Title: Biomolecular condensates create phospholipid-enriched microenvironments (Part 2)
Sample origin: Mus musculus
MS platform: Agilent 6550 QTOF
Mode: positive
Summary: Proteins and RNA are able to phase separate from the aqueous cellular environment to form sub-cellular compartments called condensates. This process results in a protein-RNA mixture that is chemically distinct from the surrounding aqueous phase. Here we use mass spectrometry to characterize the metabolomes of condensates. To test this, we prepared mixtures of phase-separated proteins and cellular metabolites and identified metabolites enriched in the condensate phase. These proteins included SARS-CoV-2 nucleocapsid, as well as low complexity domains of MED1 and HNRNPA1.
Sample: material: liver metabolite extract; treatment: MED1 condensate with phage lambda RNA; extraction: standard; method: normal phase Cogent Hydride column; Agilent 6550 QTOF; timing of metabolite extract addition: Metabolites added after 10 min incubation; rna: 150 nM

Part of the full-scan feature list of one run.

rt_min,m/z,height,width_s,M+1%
0.69,355.3,4.0e4,16,-
0.69,90.1,1.1e4,17,-
0.69,242.1,9.1e3,15,-
0.69,345.3,8.7e3,8,-
0.69,226.2,8.0e3,13,-
0.71,200.1,4.7e4,15,-
0.71,186.1,4.1e4,18,-
0.71,353.3,3.6e4,16,-
0.71,86.1,2.6e4,37,-
0.71,418.1,2.5e4,16,-
0.71,243.1,1.6e4,17,-
0.71,413.4,1.6e4,21,-
0.71,187.1,1.5e4,41,-
0.71,151.1,1.4e4,20,-
0.71,244.1,1.1e4,16,-
0.71,238.1,1.1e4,20,-
0.71,249.2,1.0e4,19,-
0.71,583.2,9.7e3,10,-
0.71,279.2,9.3e3,23,-
0.71,91.1,9.3e3,19,-
0.71,331.1,9.0e3,14,-
0.71,157.1,8.8e3,14,-
0.72,300.3,3.4e4,15,-
0.72,145.1,3.0e4,42,-
0.72,567.0,1.5e4,12,-
0.72,385.1,1.1e4,15,-
0.72,143.1,1.0e4,17,-
0.72,344.3,1.0e4,14,-
0.72,383.0,8.6e3,9,-
0.72,263.2,8.2e3,12,-
0.72,306.2,8.1e3,14,-
0.72,382.4,7.2e3,9,-
0.74,388.3,3.0e4,5,-
0.74,295.2,2.2e4,36,-
0.74,137.1,2.1e4,20,-
0.74,286.2,1.6e4,16,-
0.74,697.3,1.5e4,14,-
0.74,312.3,1.3e4,12,-
0.74,114.1,1.1e4,16,-
0.74,454.4,1.1e4,12,-
0.74,135.1,9.7e3,25,-
0.74,254.2,8.5e3,14,-
0.76,287.2,4.3e4,24,-
0.76,316.2,3.2e4,21,-
0.76,351.2,2.6e4,28,-
0.76,265.2,2.2e4,23,-
0.76,156.1,2.1e4,19,-
0.76,256.2,1.6e4,23,-
0.76,245.2,1.6e4,5,-
0.76,235.2,1.0e4,14,-
0.76,101.1,9.1e3,18,-
0.76,193.2,8.3e3,15,-
0.76,161.1,8.0e3,9,-
0.77,199.2,3.7e4,43,23
0.77,167.1,3.1e4,20,-
0.77,397.3,2.5e4,16,-
0.77,315.2,2.4e4,43,-
0.77,242.2,1.8e4,18,-
0.77,166.1,1.4e4,42,-
0.77,188.1,1.1e4,19,-
0.77,316.1,9.6e3,18,-
0.77,265.2,8.4e3,16,-
0.77,210.2,8.2e3,14,-
0.77,207.2,7.9e3,13,-
0.77,196.1,7.8e3,9,-
0.77,302.3,7.6e3,12,-
0.79,229.1,4.2e4,42,-
0.79,246.2,4.1e4,42,21
0.79,901.2,3.2e4,17,36
0.79,371.1,2.2e4,16,-
0.79,185.2,2.1e4,42,-
0.79,414.4,2.1e4,8,-
0.79,228.2,1.6e4,43,-
0.79,151.1,1.4e4,41,-
0.79,142.1,1.2e4,43,-
0.79,186.1,1.1e4,9,-
0.79,157.1,9.8e3,8,-
0.79,333.2,8.5e3,16,-
0.81,237.1,4.9e4,42,-
0.81,189.1,2.9e4,22,-
0.81,272.2,2.9e4,27,-
0.81,930.2,1.7e4,17,-
0.81,231.1,1.2e4,37,-
0.81,556.4,9.6e3,24,-
0.81,163.1,8.9e3,13,-
0.82,369.3,3.9e4,42,-
0.82,346.3,3.6e4,17,-
0.82,369.3,3.3e4,19,-
0.82,255.2,1.9e4,18,-
0.82,251.2,1.1e4,21,-
0.82,386.3,1.1e4,31,-
0.82,212.1,7.5e3,11,-
0.84,646.1,2.8e4,5,-
0.84,354.2,2.2e4,19,-
0.85,360.3,3.5e4,5,-
0.85,661.2,2.0e4,12,49
0.85,428.4,1.6e4,12,-
0.85,481.5,1.0e4,23,-
0.87,334.1,1.4e4,28,-
0.89,346.3,3.8e4,6,-
0.89,689.2,3.2e4,16,35
0.89,181.1,2.9e4,5,-
0.89,416.3,2.5e4,27,-
0.89,703.2,2.1e4,15,-
0.89,451.4,8.9e3,18,-
0.91,360.3,3.7e4,4,-
0.91,647.3,2.8e4,18,36
0.91,632.2,2.7e4,19,-
0.91,479.5,8.0e3,12,-
0.92,388.3,3.2e4,11,-
0.92,296.1,1.8e4,36,-
0.92,444.4,1.7e4,24,-
0.92,433.2,1.4e4,41,-
0.94,675.2,3.1e4,18,-
0.94,427.4,1.6e4,19,-
0.94,461.3,1.2e4,5,-
0.94,398.3,1.2e4,43,-
0.95,440.3,4.2e4,12,28
0.95,502.3,2.6e4,13,-
0.95,409.4,2.4e4,42,-
0.95,695.4,2.1e4,11,40
0.95,428.4,1.9e4,23,-
0.95,444.3,1.9e4,13,-
0.95,265.2,1.8e4,4,-
0.95,312.3,1.7e4,42,-
0.95,275.2,1.7e4,5,-
0.95,365.3,1.5e4,30,-
0.95,326.3,1.5e4,43,-
0.95,328.2,1.3e4,42,-
0.95,333.3,1.0e4,14,-
0.97,336.3,4.9e4,14,-
0.97,374.3,3.9e4,43,-
0.97,394.4,3.2e4,18,-
0.97,364.3,2.8e4,15,-
0.97,350.3,2.4e4,17,-
0.97,329.2,2.3e4,37,-
0.97,474.3,2.3e4,14,-
0.97,411.3,2.2e4,43,-
0.97,179.1,2.1e4,42,-
0.97,256.2,1.8e4,13,-
0.97,270.2,1.7e4,44,-
0.97,378.4,1.7e4,13,-
0.97,323.3,1.6e4,31,-
0.97,309.2,1.6e4,34,-
0.97,458.4,1.5e4,30,-
0.97,302.2,1.3e4,43,-
0.97,436.3,1.2e4,11,-
0.97,292.3,1.2e4,7,-
0.97,347.3,1.2e4,11,-
0.97,379.3,1.2e4,17,-
0.97,431.0,1.0e4,8,-
0.97,391.3,9.7e3,6,-
0.99,341.3,4.9e4,38,-
0.99,381.3,3.6e4,37,31
0.99,358.3,3.5e4,35,-
0.99,360.3,3.5e4,19,-
0.99,288.2,2.7e4,41,-
0.99,422.4,2.2e4,14,-
0.99,372.2,2.1e4,41,-
0.99,413.4,2.0e4,17,-
0.99,314.2,1.8e4,42,-
0.99,423.4,1.7e4,41,-
0.99,467.4,1.6e4,22,-
0.99,440.4,1.5e4,27,-
0.99,334.2,1.4e4,22,-
0.99,509.5,1.2e4,39,-
0.99,354.3,1.2e4,29,-
0.99,676.2,1.1e4,11,-
0.99,387.3,1.0e4,21,-
0.99,465.4,9.3e3,27,-
1.00,452.4,4.7e4,16,40
1.00,344.3,3.7e4,37,-
1.00,301.2,2.9e4,43,-
1.00,244.2,2.9e4,35,-
1.00,215.1,2.8e4,43,-
1.00,466.4,2.7e4,14,-
1.00,384.3,2.5e4,43,-
1.00,395.4,2.3e4,37,-
1.00,439.4,2.2e4,43,-
1.00,153.1,2.1e4,43,-
1.00,242.2,1.9e4,11,-
1.00,363.3,1.8e4,16,-
1.00,141.1,1.6e4,43,-
1.00,481.5,1.4e4,12,-
1.00,165.1,1.3e4,41,-
1.00,348.2,1.2e4,18,-
1.00,390.3,1.2e4,41,-
1.00,135.1,1.0e4,7,-
1.00,373.3,1.0e4,35,-
1.00,510.5,9.7e3,12,-
1.00,489.3,9.0e3,8,-
1.00,393.3,8.2e3,10,-
1.02,438.4,4.1e4,19,-
1.02,358.2,4.1e4,16,-
1.02,342.3,4.0e4,43,-
1.02,300.3,4.0e4,20,-
1.02,330.2,3.9e4,16,37
1.02,408.4,3.7e4,17,-
1.02,332.2,3.4e4,35,-
1.02,259.2,3.3e4,43,-
1.02,383.3,3.1e4,37,-
1.02,425.4,3.0e4,26,-
1.02,274.2,2.5e4,43,-
1.02,414.4,2.4e4,22,-
1.02,101.1,1.0e4,21,-
1.02,418.3,1.0e4,10,-
1.02,240.2,9.9e3,40,-
1.04,123.1,4.6e4,43,-
1.04,328.3,4.0e4,43,-
1.04,272.2,3.2e4,16,-
1.04,267.2,2.9e4,42,-
1.04,402.3,2.9e4,44,-
1.04,319.3,2.7e4,16,-
1.04,325.2,2.2e4,43,-
1.04,427.4,2.1e4,8,-
1.04,337.3,2.1e4,28,-
1.04,309.3,1.8e4,41,-
1.04,323.3,1.6e4,26,-
1.04,209.1,1.3e4,43,-
1.04,349.2,1.3e4,18,-
1.04,234.1,1.2e4,42,-
1.04,214.1,1.1e4,46,-
1.04,91.1,1.1e4,19,-
1.05,353.3,3.7e4,41,-
1.05,95.1,3.4e4,42,-
1.05,225.1,3.4e4,43,-
1.05,183.1,3.1e4,42,-
1.05,281.2,2.7e4,16,-
1.05,137.1,2.3e4,22,-
1.05,281.2,2.3e4,32,-
1.05,453.4,2.1e4,32,-
1.05,467.4,1.9e4,30,-
1.05,279.2,1.9e4,31,-
1.05,331.2,1.5e4,36,-
1.05,253.1,1.5e4,41,-
1.05,125.1,1.5e4,14,-
1.05,260.2,1.4e4,43,-
1.05,362.3,1.4e4,37,-
1.05,437.4,1.3e4,43,-
1.05,292.2,1.2e4,23,-
1.05,451.4,1.2e4,25,-
1.05,226.2,1.0e4,29,-
1.05,368.3,9.3e3,34,-
1.07,397.4,3.3e4,28,-
1.07,253.2,3.2e4,43,-
1.07,197.1,2.9e4,43,-
1.07,251.2,2.7e4,37,-
1.07,227.1,2.5e4,42,-
1.07,398.4,2.4e4,42,-
1.07,439.4,2.2e4,42,-
1.07,139.1,2.0e4,36,-
1.07,155.1,1.9e4,23,-
1.07,165.1,1.9e4,43,-
1.07,193.1,1.8e4,42,-
1.07,230.1,1.3e4,43,-
1.07,326.2,1.3e4,43,-
1.07,455.4,1.3e4,42,-
1.07,681.2,1.2e4,15,-
1.07,179.1,1.2e4,45,-
1.07,235.2,1.2e4,29,-
1.07,277.2,1.1e4,41,-
1.09,314.3,4.4e4,42,-
1.09,383.3,4.3e4,42,30
1.09,482.4,3.8e4,15,26
1.09,356.3,3.3e4,43,-
1.09,510.4,3.0e4,12,-
1.09,411.4,2.8e4,42,-
1.09,284.3,2.2e4,38,-
1.09,277.2,1.7e4,25,-
1.09,139.1,1.6e4,32,-
1.09,215.2,1.6e4,43,-
1.09,409.4,1.6e4,42,-
1.09,441.4,1.5e4,19,-
1.09,216.1,1.5e4,43,-
1.09,483.4,1.5e4,42,-
1.09,667.2,1.4e4,16,-
1.09,474.0,1.4e4,11,-
1.09,135.1,1.1e4,5,-
1.09,147.1,1.1e4,45,-
1.09,231.2,1.1e4,23,-
1.09,208.1,1.1e4,39,-
1.09,186.1,1.0e4,11,-
1.09,113.1,8.6e3,14,-
1.10,357.3,4.7e4,42,-
1.10,243.2,4.1e4,42,-
1.10,199.1,3.9e4,42,-
1.10,300.3,3.9e4,14,-
1.10,167.1,3.6e4,12,-
1.10,385.3,3.3e4,41,31
1.10,281.2,2.7e4,4,-
1.10,311.2,1.8e4,42,-
1.10,354.3,1.7e4,43,-
1.10,290.2,1.5e4,44,-
1.10,351.3,1.5e4,14,-
1.10,403.3,1.4e4,34,-
1.10,320.2,1.2e4,41,-
1.10,223.1,1.2e4,42,-
1.10,523.5,1.2e4,31,-
1.10,115.1,1.1e4,42,-
1.10,163.1,1.1e4,42,-
1.10,207.2,1.0e4,19,-
1.10,537.5,9.8e3,22,-
1.10,193.2,9.1e3,10,-
1.12,181.1,3.8e4,17,-
1.12,286.2,3.6e4,28,-
1.12,169.1,3.0e4,42,-
1.12,109.1,2.8e4,43,-
1.12,259.2,2.8e4,42,-
1.12,638.3,2.7e4,22,-
1.12,554.5,2.6e4,9,-
1.12,413.4,2.3e4,8,-
1.12,173.1,2.0e4,41,-
1.12,183.1,2.0e4,43,-
1.12,481.5,1.5e4,10,-
1.12,237.1,1.5e4,43,-
1.12,451.4,1.4e4,4,-
1.12,337.2,1.3e4,42,-
1.12,468.4,1.2e4,43,-
1.12,107.1,1.2e4,26,-
1.12,109.1,1.1e4,41,-
1.12,479.5,1.1e4,21,-
1.12,161.1,9.8e3,6,-
1.12,373.3,9.2e3,19,-
1.12,382.4,8.7e3,15,-
1.14,325.3,4.6e4,42,32
1.14,540.4,3.8e4,10,32
1.14,273.2,3.7e4,36,-
1.14,316.2,3.3e4,18,-
1.14,211.2,3.3e4,42,-
1.14,273.2,3.0e4,42,-
1.14,267.2,3.0e4,42,-
1.14,367.4,2.7e4,23,36
1.14,399.3,2.7e4,18,-
1.14,229.2,2.7e4,43,-
1.14,185.1,2.6e4,42,-
1.14,197.2,2.5e4,43,-
1.14,427.4,2.1e4,5,-
1.14,412.4,1.8e4,25,-
1.14,335.2,1.8e4,27,-
1.14,279.2,1.7e4,9,-
1.14,171.1,1.7e4,43,-
1.14,111.1,1.7e4,42,-
1.14,359.3,1.7e4,22,-
1.14,245.2,1.6e4,30,-
1.14,263.1,1.6e4,4,-
1.14,389.2,1.6e4,22,-
1.14,423.4,1.5e4,42,-
1.14,441.4,1.5e4,10,-
1.14,495.5,1.4e4,40,-
1.14,372.3,1.4e4,10,-
1.14,267.2,1.4e4,43,-
1.14,275.2,1.3e4,46,-
1.14,125.1,1.3e4,13,-
1.14,46.1,1.3e4,12,-
1.14,340.3,1.2e4,43,-
1.14,323.2,1.2e4,39,-
1.14,153.1,1.2e4,10,-
1.14,226.2,1.1e4,11,-
1.15,247.1,4.7e4,22,-
1.15,239.2,3.9e4,40,-
1.15,225.2,3.4e4,42,-
1.15,265.0,3.0e4,11,-
1.15,295.2,2.9e4,21,-
1.15,268.0,2.4e4,11,-
1.15,213.1,2.0e4,43,-
1.15,121.1,1.7e4,42,-
1.15,323.3,1.7e4,13,-
1.15,331.3,1.3e4,15,-
1.15,211.2,1.0e4,13,-
1.15,149.1,9.9e3,42,-
1.15,183.2,9.8e3,8,-
1.15,440.4,9.6e3,5,-
1.17,532.4,4.4e4,16,-
1.17,526.4,3.3e4,12,38
1.17,695.4,2.0e4,12,-
1.17,228.2,1.4e4,39,-
1.17,429.2,1.3e4,11,-
1.17,469.4,1.1e4,18,-
1.17,135.1,9.7e3,9,-
1.19,584.5,4.5e4,4,-
1.19,600.5,4.2e4,4,-
1.19,533.4,4.1e4,6,-
1.19,361.2,3.6e4,5,-
1.19,570.5,3.6e4,6,-
1.19,565.3,3.5e4,6,-
1.19,628.5,2.8e4,5,-
1.19,496.4,2.6e4,7,-
1.19,614.5,2.5e4,5,-
1.19,484.4,2.4e4,8,-
1.19,343.2,2.2e4,39,-
1.19,656.3,2.0e4,23,-
1.19,375.3,2.0e4,19,-
1.19,347.2,1.9e4,7,-
1.19,359.2,1.9e4,20,-
1.19,470.4,1.7e4,28,-
1.19,365.2,1.3e4,39,-
1.20,469.1,4.9e4,5,-
1.20,309.1,3.6e4,9,-
1.20,379.2,2.7e4,6,-
1.20,518.3,2.4e4,6,-
